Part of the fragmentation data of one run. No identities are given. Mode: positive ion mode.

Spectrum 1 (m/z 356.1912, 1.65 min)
140.995 | 14
163.135 | 16
264.085 | 28
278.103 | 28
282.096 | 26
292.083 | 36
292.117 | 47
310.092 | 58
310.128 | 46
311.124 | 15
320.077 | 30
320.112 | 31
338.087 | 59
338.124 | 100
338.161 | 42
354.103 | 16

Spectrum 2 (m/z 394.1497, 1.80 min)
57.965 | 6
59.894 | 7
69.929 | 7
149.147 | 9
154.048 | 8
158.854 | 8
255.099 | 8
261.111 | 9
303.086 | 8
305.112 | 8
317.111 | 16
319.127 | 13
321.104 | 16
322.737 | 7
331.005 | 7
331.087 | 13
331.124 | 25
332.112 | 17
333.144 | 15
335.122 | 19
341.111 | 8
345.110 | 15
345.315 | 8
349.100 | 23
349.139 | 48
351.113 | 8
351.157 | 16
359.085 | 14
359.123 | 29
363.119 | 42
363.156 | 14
377.095 | 48
377.133 | 100
377.170 | 22
378.116 | 9

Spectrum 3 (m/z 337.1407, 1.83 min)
87.974 | 1
97.064 | 1
103.995 | 1
188.229 | 1
191.104 | 1
197.980 | 1
263.101 | 2
263.138 | 1
273.084 | 1
273.123 | 1
275.138 | 2
276.120 | 2
277.080 | 2
277.116 | 3
291.095 | 5
291.132 | 7
292.078 | 1
292.116 | 3
293.113 | 1
293.145 | 1
301.116 | 1
305.076 | 1
305.111 | 5
309.108 | 2
310.882 | 1
317.097 | 1
319.091 | 7
319.127 | 16
319.163 | 3
320.111 | 3
337.139 | 100

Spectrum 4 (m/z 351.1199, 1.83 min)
138.054 | 2
171.044 | 2
186.138 | 2
188.070 | 3
220.095 | 2
233.890 | 3
244.095 | 3
259.094 | 2
261.122 | 4
277.116 | 3
278.100 | 3
287.096 | 4
288.088 | 2
288.118 | 2
289.117 | 5
289.151 | 2
290.099 | 3
291.094 | 5
291.131 | 3
301.113 | 3
304.745 | 2
305.111 | 15
305.146 | 6
306.093 | 4
307.126 | 3
307.797 | 2
315.125 | 2
319.091 | 8
319.127 | 9
323.123 | 5
333.106 | 29
333.143 | 15
333.179 | 2
334.091 | 3
343.295 | 3
351.117 | 100

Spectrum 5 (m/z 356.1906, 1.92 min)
53.031 | 12
65.903 | 13
72.083 | 12
78.024 | 13
87.992 | 16
97.937 | 13
104.968 | 15
111.080 | 14
135.913 | 13
142.121 | 13
189.089 | 21
206.080 | 22
248.089 | 15
250.069 | 21
266.103 | 25
267.198 | 14
268.116 | 14
278.101 | 24
278.139 | 15
292.086 | 58
292.113 | 61
293.100 | 15
296.078 | 22
296.112 | 29
310.090 | 45
310.122 | 54
319.394 | 14
320.077 | 31
320.113 | 49
320.147 | 21
321.094 | 24
321.235 | 15
324.109 | 31
338.085 | 69
338.123 | 100
338.157 | 63

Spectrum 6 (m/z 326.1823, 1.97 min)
59.987 | 6
82.012 | 6
99.044 | 17
112.912 | 8
133.049 | 12
141.942 | 7
175.060 | 10
179.140 | 7
220.095 | 7
234.075 | 9
234.110 | 7
244.800 | 7
248.094 | 12
248.127 | 8
252.086 | 10
252.124 | 13
256.277 | 6
262.108 | 22
262.143 | 6
263.111 | 42
266.103 | 22
266.140 | 12
276.089 | 13
280.083 | 14
280.115 | 37
280.156 | 12
281.115 | 7
290.104 | 22
290.141 | 8
294.098 | 22
294.134 | 16
308.078 | 22
308.115 | 100
308.152 | 33
308.186 | 13

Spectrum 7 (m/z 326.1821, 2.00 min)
99.044 | 37
109.093 | 8
112.991 | 7
127.008 | 8
133.048 | 18
175.059 | 25
181.156 | 8
199.058 | 19
216.099 | 8
220.957 | 8
227.084 | 13
234.111 | 29
248.092 | 18
262.070 | 13
262.106 | 38
262.144 | 9
263.111 | 48
264.121 | 12
266.102 | 29
266.137 | 13
276.086 | 9
276.121 | 16
280.079 | 13
280.116 | 48
290.102 | 42
290.138 | 18
294.095 | 17
294.134 | 18
298.124 | 9
308.075 | 32
308.112 | 100
308.148 | 43
308.185 | 25

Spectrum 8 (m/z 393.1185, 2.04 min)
64.005 | 13
66.006 | 11
69.006 | 17
81.921 | 16
148.108 | 12
170.952 | 16
240.101 | 15
267.896 | 16
286.109 | 23
302.105 | 36
316.118 | 29
320.118 | 27
330.099 | 42
332.115 | 15
334.095 | 26
348.112 | 67
348.149 | 38
349.140 | 22
350.124 | 15
358.098 | 27
358.166 | 23
362.094 | 15
362.134 | 53
376.099 | 82
376.145 | 100
376.181 | 33

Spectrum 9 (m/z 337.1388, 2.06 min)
76.928 | 1
147.115 | 1
196.095 | 1
213.089 | 1
216.829 | 1
217.120 | 1
229.122 | 1
258.112 | 2
260.093 | 1
263.104 | 2
265.118 | 1
271.980 | 1
273.084 | 2
273.125 | 1
275.141 | 2
276.122 | 1
277.083 | 1
277.116 | 4
287.101 | 1
291.098 | 3
291.134 | 7
293.113 | 2
293.152 | 2
294.096 | 1
301.118 | 3
302.102 | 1
305.116 | 6
305.149 | 1
309.113 | 1
309.147 | 1
319.093 | 5
319.130 | 15
319.166 | 3
320.114 | 4
320.152 | 1
337.141 | 100

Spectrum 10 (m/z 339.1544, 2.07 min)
106.116 | 1
126.007 | 1
151.022 | 1
159.974 | 1
180.066 | 1
213.806 | 1
220.097 | 1
222.113 | 2
234.079 | 1
234.114 | 2
247.109 | 2
250.105 | 1
265.118 | 4
275.105 | 4
276.089 | 1
277.119 | 2
278.103 | 2
279.098 | 4
279.136 | 3
289.082 | 1
289.120 | 2
293.114 | 11
293.150 | 3
294.096 | 1
294.134 | 2
295.168 | 1
303.092 | 2
307.094 | 3
307.131 | 6
311.127 | 2
321.056 | 2
321.109 | 14
321.146 | 13
322.093 | 2
322.129 | 1
339.158 | 100

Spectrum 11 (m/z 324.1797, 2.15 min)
117.158 | 1
178.085 | 1
192.138 | 5
203.809 | 1
206.117 | 1
217.085 | 1
218.079 | 1
220.096 | 1
222.112 | 1
232.096 | 2
234.113 | 1
244.096 | 1
246.076 | 1
246.112 | 1
250.107 | 1
260.090 | 3
260.128 | 1
262.107 | 1
264.085 | 2
264.123 | 2
274.108 | 1
278.100 | 5
278.140 | 1
279.135 | 1
288.087 | 2
288.122 | 1
292.082 | 1
292.117 | 3
292.159 | 1
306.062 | 1
306.094 | 6
306.134 | 7
306.171 | 2
307.128 | 1
310.092 | 1
324.181 | 100

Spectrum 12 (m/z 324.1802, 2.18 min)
74.975 | 5
85.933 | 6
103.926 | 4
129.123 | 5
154.085 | 6
158.008 | 5
164.069 | 5
184.095 | 5
186.920 | 5
193.140 | 13
208.095 | 9
233.128 | 5
235.108 | 10
236.092 | 5
251.103 | 13
261.124 | 12
262.107 | 19
263.138 | 12
264.122 | 8
265.117 | 29
275.102 | 10
279.100 | 13
279.134 | 46
280.117 | 17
281.148 | 9
289.117 | 17
290.103 | 10
293.112 | 44
293.149 | 10
297.147 | 6
307.038 | 13
307.093 | 27
307.129 | 100
307.167 | 17
308.113 | 21
308.148 | 7

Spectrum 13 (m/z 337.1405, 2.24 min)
155.080 | 1
171.079 | 1
205.083 | 1
205.120 | 1
220.095 | 1
246.112 | 1
248.127 | 1
259.107 | 1
261.121 | 1
263.100 | 2
263.139 | 1
273.121 | 2
274.106 | 2
275.102 | 1
275.137 | 2
276.086 | 1
276.121 | 1
277.078 | 1
277.116 | 4
278.100 | 1
287.101 | 2
291.096 | 3
291.132 | 7
292.116 | 2
293.150 | 1
301.119 | 2
302.105 | 1
305.113 | 8
305.149 | 2
309.109 | 2
309.144 | 1
319.091 | 4
319.128 | 17
319.164 | 3
320.111 | 3
337.139 | 100

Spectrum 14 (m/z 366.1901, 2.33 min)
113.953 | 6
208.096 | 6
232.095 | 7
234.113 | 8
243.102 | 8
275.103 | 12
277.114 | 8
289.082 | 10
289.116 | 16
290.102 | 9
293.114 | 19
293.149 | 6
303.093 | 16
303.133 | 24
304.117 | 6
305.152 | 9
306.097 | 10
306.135 | 10
307.092 | 21
307.129 | 28
317.076 | 7
317.114 | 15
321.108 | 35
321.145 | 42
322.128 | 10
331.091 | 13
331.128 | 20
332.115 | 10
335.088 | 22
335.125 | 44
335.161 | 14
349.102 | 50
349.140 | 100
349.178 | 24
350.123 | 10
366.190 | 7

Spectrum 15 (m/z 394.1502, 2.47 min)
163.167 | 8
243.100 | 9
251.103 | 10
259.107 | 10
274.105 | 9
289.115 | 10
303.131 | 10
317.112 | 33
317.149 | 9
318.098 | 9
321.107 | 22
321.143 | 10
331.090 | 12
331.130 | 25
332.111 | 11
333.103 | 9
333.142 | 15
334.127 | 12
335.086 | 10
335.123 | 34
335.161 | 11
345.107 | 27
345.143 | 14
349.100 | 16
349.138 | 57
349.176 | 11
350.125 | 12
359.124 | 24
359.160 | 10
363.119 | 56
363.155 | 21
367.147 | 9
377.094 | 23
377.134 | 100
377.172 | 37
378.120 | 10

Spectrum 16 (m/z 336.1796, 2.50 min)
87.022 | 4
197.831 | 4
216.101 | 4
227.106 | 4
248.090 | 7
248.126 | 6
259.106 | 8
263.104 | 15
263.138 | 6
273.121 | 9
275.137 | 9
276.122 | 8
277.118 | 25
277.155 | 5
287.100 | 8
287.138 | 4
291.096 | 16
291.132 | 38
292.115 | 16
293.115 | 6
293.151 | 10
301.115 | 7
302.102 | 5
302.136 | 4
305.076 | 11
305.112 | 50
305.148 | 15
309.111 | 10
309.142 | 6
319.092 | 25
319.128 | 100
319.164 | 25
320.077 | 4
320.110 | 17
320.146 | 5
323.122 | 4

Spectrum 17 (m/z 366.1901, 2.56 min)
124.075 | 6
173.095 | 6
179.107 | 7
182.081 | 6
231.100 | 5
259.096 | 8
277.119 | 9
277.153 | 5
288.123 | 5
289.084 | 7
289.118 | 12
291.134 | 6
293.116 | 17
303.095 | 13
303.132 | 19
304.118 | 8
305.147 | 11
307.092 | 18
307.128 | 27
317.074 | 9
317.112 | 18
321.107 | 29
321.144 | 33
321.181 | 6
322.128 | 11
323.160 | 9
325.106 | 6
331.129 | 22
335.087 | 19
335.124 | 66
335.161 | 6
349.100 | 29
349.140 | 100
349.177 | 16
350.119 | 16
366.191 | 13

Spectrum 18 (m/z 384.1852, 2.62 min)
139.038 | 21
181.049 | 16
199.058 | 36
213.074 | 28
220.096 | 16
264.086 | 20
271.080 | 22
274.107 | 26
276.123 | 18
278.102 | 22
288.087 | 20
292.118 | 31
294.134 | 18
302.104 | 27
303.122 | 17
304.117 | 15
306.097 | 40
306.133 | 21
310.131 | 30
320.112 | 64
320.148 | 16
322.165 | 17
324.104 | 43
324.142 | 21
334.092 | 46
334.127 | 24
338.124 | 50
338.159 | 26
348.108 | 43
348.145 | 25
352.104 | 46
352.138 | 23
356.127 | 15
366.115 | 100
366.156 | 88
366.191 | 25

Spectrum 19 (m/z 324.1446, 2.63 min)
124.074 | 6
154.085 | 9
169.008 | 6
178.085 | 4
182.080 | 5
191.068 | 7
219.062 | 5
220.095 | 7
227.197 | 5
236.126 | 5
238.107 | 5
247.109 | 9
251.102 | 11
251.139 | 8
253.083 | 8
261.122 | 13
262.105 | 27
263.138 | 14
264.122 | 11
265.118 | 37
275.099 | 11
279.100 | 11
279.133 | 50
280.117 | 28
289.116 | 8
290.101 | 9
293.080 | 9
293.113 | 67
293.149 | 19
296.172 | 5
297.143 | 8
307.095 | 17
307.129 | 100
307.165 | 26
308.111 | 17
308.146 | 6

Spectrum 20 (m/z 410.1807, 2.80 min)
124.074 | 14
205.085 | 9
243.064 | 13
246.111 | 9
305.112 | 20
305.150 | 15
315.094 | 19
319.089 | 12
319.127 | 24
321.144 | 18
323.123 | 18
333.106 | 44
333.142 | 17
334.128 | 14
337.103 | 29
337.140 | 22
347.120 | 44
347.161 | 13
348.145 | 16
349.134 | 17
350.123 | 9
351.118 | 50
351.156 | 16
361.102 | 44
361.139 | 27
365.133 | 56
365.171 | 22
367.145 | 15
375.114 | 35
375.154 | 20
376.102 | 16
376.139 | 15
379.110 | 88
379.150 | 60
393.123 | 91
393.169 | 100

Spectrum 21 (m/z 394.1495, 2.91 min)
246.112 | 10
271.099 | 8
289.117 | 12
291.132 | 10
299.096 | 8
301.120 | 8
303.098 | 12
303.136 | 10
305.150 | 9
307.130 | 10
313.112 | 8
317.114 | 29
321.109 | 22
321.146 | 13
331.125 | 26
332.112 | 15
333.144 | 9
335.086 | 10
335.125 | 44
335.162 | 10
341.106 | 9
345.109 | 25
345.146 | 13
349.140 | 60
349.176 | 9
350.126 | 13
351.155 | 9
359.122 | 23
359.159 | 10
360.148 | 8
363.120 | 83
363.157 | 37
377.088 | 9
377.136 | 100
377.174 | 50
378.121 | 12

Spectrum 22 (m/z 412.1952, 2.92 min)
262.107 | 3
288.088 | 2
288.123 | 2
304.117 | 3
316.081 | 3
316.118 | 4
320.080 | 2
320.112 | 4
320.147 | 3
322.127 | 2
330.135 | 3
331.117 | 4
334.095 | 5
334.124 | 6
338.123 | 3
344.113 | 3
348.108 | 5
348.145 | 6
349.131 | 3
352.101 | 6
352.139 | 5
352.173 | 2
359.114 | 2
362.087 | 5
362.124 | 7
366.114 | 6
366.154 | 4
376.102 | 4
376.144 | 6
376.177 | 7
380.089 | 5
380.131 | 8
394.108 | 7
394.147 | 8
394.186 | 51
412.198 | 100

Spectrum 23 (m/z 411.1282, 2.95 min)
234.112 | 8
290.101 | 10
302.102 | 10
306.096 | 14
306.133 | 11
316.081 | 17
316.117 | 14
320.113 | 11
331.118 | 9
334.093 | 19
334.129 | 23
338.123 | 11
338.158 | 13
344.113 | 9
348.108 | 28
348.144 | 21
349.125 | 10
350.158 | 10
352.103 | 13
352.139 | 22
352.174 | 9
362.087 | 12
362.123 | 18
366.118 | 27
366.155 | 12
367.144 | 9
376.100 | 8
376.138 | 20
376.176 | 16
377.122 | 12
380.097 | 15
380.134 | 29
380.169 | 8
394.104 | 24
394.147 | 34
394.186 | 100

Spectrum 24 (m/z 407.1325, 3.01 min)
241.086 | 12
255.102 | 10
273.112 | 11
283.098 | 10
297.113 | 10
299.126 | 10
300.125 | 10
301.106 | 22
303.134 | 11
315.094 | 11
315.131 | 15
317.147 | 13
319.129 | 13
329.110 | 27
333.106 | 19
333.144 | 16
343.085 | 11
343.127 | 34
343.165 | 11
345.144 | 16
347.121 | 51
347.160 | 12
357.105 | 23
357.144 | 12
361.096 | 11
361.140 | 64
361.178 | 14
362.126 | 10
363.152 | 15
371.120 | 28
371.161 | 14
375.120 | 74
375.158 | 51
379.152 | 10
389.131 | 100
389.173 | 77

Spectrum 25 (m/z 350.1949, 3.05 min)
213.088 | 6
229.084 | 7
231.100 | 8
234.110 | 6
243.101 | 6
259.106 | 10
261.123 | 6
262.106 | 9
273.119 | 11
274.106 | 6
277.115 | 22
287.130 | 7
290.137 | 8
291.099 | 18
291.133 | 25
301.118 | 19
302.100 | 7
305.110 | 27
305.147 | 30
306.095 | 7
306.134 | 9
307.165 | 11
309.104 | 6
315.091 | 7
315.129 | 9
316.118 | 8
319.091 | 28
319.128 | 78
319.166 | 9
323.126 | 12
323.162 | 7
333.106 | 42
333.143 | 100
333.182 | 15
334.128 | 15
350.195 | 29

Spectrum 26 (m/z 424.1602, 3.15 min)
257.082 | 14
264.121 | 15
269.078 | 14
273.114 | 14
284.097 | 13
287.093 | 19
292.118 | 13
301.107 | 20
303.132 | 16
305.111 | 17
318.132 | 15
319.126 | 27
329.108 | 17
333.107 | 27
333.142 | 21
347.082 | 15
347.124 | 73
349.139 | 15
351.116 | 37
351.155 | 15
361.102 | 19
361.140 | 34
362.124 | 18
365.136 | 68
371.114 | 13
375.119 | 57
375.156 | 19
379.151 | 54
380.133 | 15
389.133 | 50
390.119 | 15
393.126 | 100
393.173 | 42
407.102 | 16
407.142 | 90
407.192 | 42

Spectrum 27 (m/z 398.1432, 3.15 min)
248.092 | 16
274.109 | 18
276.123 | 17
278.103 | 18
288.086 | 18
292.082 | 18
292.116 | 32
302.103 | 30
306.098 | 22
306.132 | 27
316.118 | 19
317.102 | 16
320.078 | 21
320.113 | 71
320.148 | 22
324.105 | 29
324.147 | 21
330.099 | 21
334.092 | 19
334.129 | 67
335.112 | 20
338.123 | 58
338.160 | 30
348.109 | 76
348.144 | 32
352.103 | 26
352.140 | 61
352.173 | 22
362.124 | 48
362.160 | 20
366.120 | 99
366.156 | 35
380.134 | 100
380.172 | 75
380.208 | 25
398.144 | 39

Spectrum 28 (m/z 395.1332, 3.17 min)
243.100 | 4
261.112 | 5
271.096 | 5
274.106 | 6
275.101 | 4
288.122 | 4
289.113 | 5
291.131 | 4
299.095 | 5
303.095 | 7
303.130 | 6
305.104 | 4
313.109 | 4
317.109 | 16
317.148 | 5
319.127 | 4
321.107 | 13
321.144 | 8
331.123 | 12
331.164 | 4
334.129 | 5
335.123 | 26
335.160 | 6
345.107 | 16
345.144 | 8
349.137 | 24
349.177 | 7
350.121 | 5
359.119 | 11
359.159 | 5
363.118 | 39
363.155 | 18
377.085 | 4
377.132 | 43
377.171 | 21
395.139 | 100

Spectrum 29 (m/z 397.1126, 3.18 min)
195.112 | 29
274.108 | 15
276.123 | 15
278.102 | 24
280.117 | 13
288.124 | 19
292.084 | 14
292.120 | 26
302.100 | 34
304.118 | 17
306.098 | 31
306.133 | 21
316.121 | 18
320.078 | 15
320.114 | 73
324.111 | 27
324.144 | 28
330.098 | 19
334.093 | 21
334.130 | 50
335.114 | 14
338.124 | 49
338.160 | 27
348.108 | 57
348.145 | 25
352.140 | 53
352.175 | 24
362.127 | 36
362.162 | 18
363.108 | 19
366.114 | 95
366.158 | 48
380.129 | 100
380.173 | 72
380.208 | 19
381.153 | 13

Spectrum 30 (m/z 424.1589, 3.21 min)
273.111 | 15
301.107 | 16
319.083 | 15
319.122 | 19
320.112 | 13
323.124 | 20
329.108 | 21
333.104 | 20
333.141 | 24
335.161 | 13
343.120 | 15
344.114 | 12
347.082 | 13
347.122 | 57
347.159 | 16
351.117 | 31
351.154 | 22
357.103 | 14
361.098 | 16
361.140 | 37
363.106 | 14
363.149 | 15
365.132 | 62
365.171 | 15
375.118 | 53
375.157 | 20
379.111 | 18
379.153 | 50
380.133 | 13
389.128 | 35
389.169 | 14
393.128 | 100
393.167 | 34
407.101 | 20
407.142 | 89
407.191 | 42

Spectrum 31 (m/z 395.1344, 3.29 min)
213.089 | 12
227.107 | 10
257.117 | 10
261.113 | 10
271.097 | 11
274.106 | 10
285.111 | 13
289.116 | 17
291.132 | 12
293.113 | 10
299.093 | 12
303.095 | 13
303.131 | 15
306.133 | 14
307.130 | 17
317.110 | 42
317.147 | 10
321.106 | 28
321.143 | 21
331.125 | 34
333.143 | 15
335.123 | 66
335.159 | 20
345.107 | 37
345.144 | 24
349.138 | 48
349.178 | 13
350.123 | 11
359.115 | 18
359.159 | 15
360.106 | 9
363.118 | 96
363.156 | 46
367.152 | 10
377.133 | 100
377.172 | 63

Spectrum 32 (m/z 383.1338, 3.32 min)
231.099 | 7
252.122 | 6
263.104 | 6
265.122 | 7
277.119 | 9
285.189 | 12
291.095 | 10
291.131 | 8
294.132 | 6
295.129 | 8
301.108 | 6
304.117 | 8
305.112 | 18
305.149 | 10
309.107 | 16
309.143 | 6
319.090 | 6
319.127 | 15
320.114 | 8
322.128 | 8
323.124 | 29
323.161 | 7
333.106 | 25
333.146 | 10
337.142 | 29
338.124 | 7
339.155 | 6
347.121 | 12
347.160 | 7
351.118 | 55
351.156 | 22
355.163 | 6
365.136 | 46
365.174 | 32
366.156 | 6
383.136 | 100

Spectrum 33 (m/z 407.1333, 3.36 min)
241.085 | 3
255.100 | 4
257.118 | 3
283.095 | 4
300.121 | 3
301.109 | 5
311.093 | 3
315.093 | 3
315.126 | 6
317.147 | 4
319.123 | 4
325.108 | 4
329.108 | 11
329.147 | 4
331.128 | 3
333.105 | 8
333.138 | 9
343.123 | 8
345.138 | 5
346.128 | 3
347.121 | 15
347.160 | 8
357.106 | 9
357.143 | 5
361.093 | 4
361.136 | 16
361.175 | 6
363.152 | 3
371.116 | 5
371.158 | 4
375.116 | 23
375.154 | 15
379.148 | 3
389.132 | 24
389.172 | 19
407.139 | 100

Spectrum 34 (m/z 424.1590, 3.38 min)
215.070 | 13
232.099 | 13
271.098 | 13
273.114 | 18
275.095 | 13
276.124 | 12
283.098 | 14
287.131 | 13
301.110 | 21
304.121 | 12
305.114 | 13
315.128 | 14
318.132 | 12
319.128 | 25
329.108 | 20
333.108 | 30
333.143 | 19
337.140 | 13
343.124 | 15
347.124 | 53
347.163 | 14
351.119 | 32
351.157 | 60
357.104 | 20
361.142 | 32
363.148 | 15
365.134 | 67
375.117 | 53
375.159 | 20
379.151 | 42
389.135 | 24
389.170 | 16
393.127 | 100
393.176 | 37
407.141 | 86
407.191 | 55

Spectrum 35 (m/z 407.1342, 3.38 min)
227.107 | 3
283.094 | 5
300.123 | 3
301.115 | 5
303.135 | 4
311.095 | 4
315.127 | 6
317.148 | 4
319.128 | 5
329.112 | 11
329.149 | 5
331.123 | 4
333.107 | 8
333.145 | 11
343.123 | 9
344.113 | 3
345.140 | 7
347.124 | 19
347.161 | 7
357.107 | 8
357.142 | 6
361.139 | 19
361.177 | 5
362.123 | 3
362.164 | 4
363.151 | 3
371.116 | 6
371.160 | 5
375.072 | 4
375.120 | 26
375.151 | 19
379.153 | 4
389.134 | 25
389.172 | 25
390.160 | 3
407.138 | 100

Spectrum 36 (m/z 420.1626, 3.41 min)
126.066 | 3
146.080 | 5
154.060 | 13
196.071 | 3
197.079 | 3
238.082 | 4
256.093 | 8
286.102 | 100
314.105 | 2
328.121 | 3
330.135 | 2
332.117 | 2
342.101 | 4
342.138 | 5
346.094 | 2
346.134 | 4
356.117 | 3
356.153 | 3
357.143 | 2
358.171 | 2
360.106 | 6
360.149 | 5
370.095 | 2
370.136 | 3
374.121 | 6
374.164 | 4
375.154 | 3
376.141 | 2
384.150 | 4
388.098 | 5
388.142 | 11
402.121 | 4
402.157 | 14
402.197 | 3
403.152 | 2
420.161 | 68

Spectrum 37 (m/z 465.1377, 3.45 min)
271.096 | 3
273.116 | 3
313.108 | 5
327.087 | 4
327.132 | 3
329.140 | 3
341.106 | 4
345.099 | 3
359.118 | 6
359.158 | 5
369.104 | 3
371.122 | 4
373.101 | 4
373.138 | 8
375.155 | 3
383.156 | 3
387.113 | 10
387.156 | 10
391.113 | 5
391.151 | 5
401.130 | 8
403.142 | 3
405.122 | 8
405.168 | 7
415.110 | 6
415.151 | 6
419.136 | 10
419.181 | 6
421.152 | 4
429.166 | 5
433.111 | 11
433.165 | 14
446.219 | 4
447.135 | 13
447.181 | 19
465.134 | 100

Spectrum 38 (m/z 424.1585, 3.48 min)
109.065 | 14
182.080 | 16
215.107 | 13
248.129 | 15
276.123 | 16
288.086 | 14
301.109 | 21
304.121 | 14
305.113 | 16
311.094 | 14
315.092 | 16
315.125 | 21
319.125 | 25
323.126 | 15
329.109 | 17
333.105 | 35
333.143 | 18
343.127 | 21
347.123 | 49
351.118 | 33
351.157 | 70
361.104 | 16
361.141 | 28
362.125 | 15
363.151 | 20
365.136 | 66
365.173 | 20
375.120 | 58
375.158 | 26
379.150 | 55
389.135 | 30
389.175 | 15
393.127 | 100
393.173 | 61
407.139 | 81
407.189 | 61

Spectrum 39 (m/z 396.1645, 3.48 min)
167.068 | 9
273.111 | 11
277.117 | 14
283.095 | 9
287.093 | 9
291.095 | 9
291.130 | 15
297.107 | 8
301.109 | 9
305.109 | 16
309.109 | 10
315.122 | 15
319.086 | 13
319.129 | 36
320.112 | 11
323.123 | 31
329.107 | 9
333.100 | 17
333.140 | 14
334.127 | 10
337.099 | 10
337.139 | 43
347.122 | 34
351.117 | 15
351.154 | 33
351.196 | 10
352.138 | 15
361.136 | 16
365.098 | 15
365.135 | 100
365.172 | 13
369.138 | 11
379.104 | 15
379.148 | 63
379.190 | 25
380.133 | 11

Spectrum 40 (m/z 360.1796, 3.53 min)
300.087 | 1
300.119 | 1
314.103 | 1
314.140 | 1
328.124 | 1
332.152 | 1
342.097 | 1
342.135 | 1
360.180 | 100

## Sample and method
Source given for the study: environmental samples
Acquired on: Q Exactive
Setting: Station M, Pacific, deep water (>500 m)
Material: deep seawater dissolved organic matter
Title: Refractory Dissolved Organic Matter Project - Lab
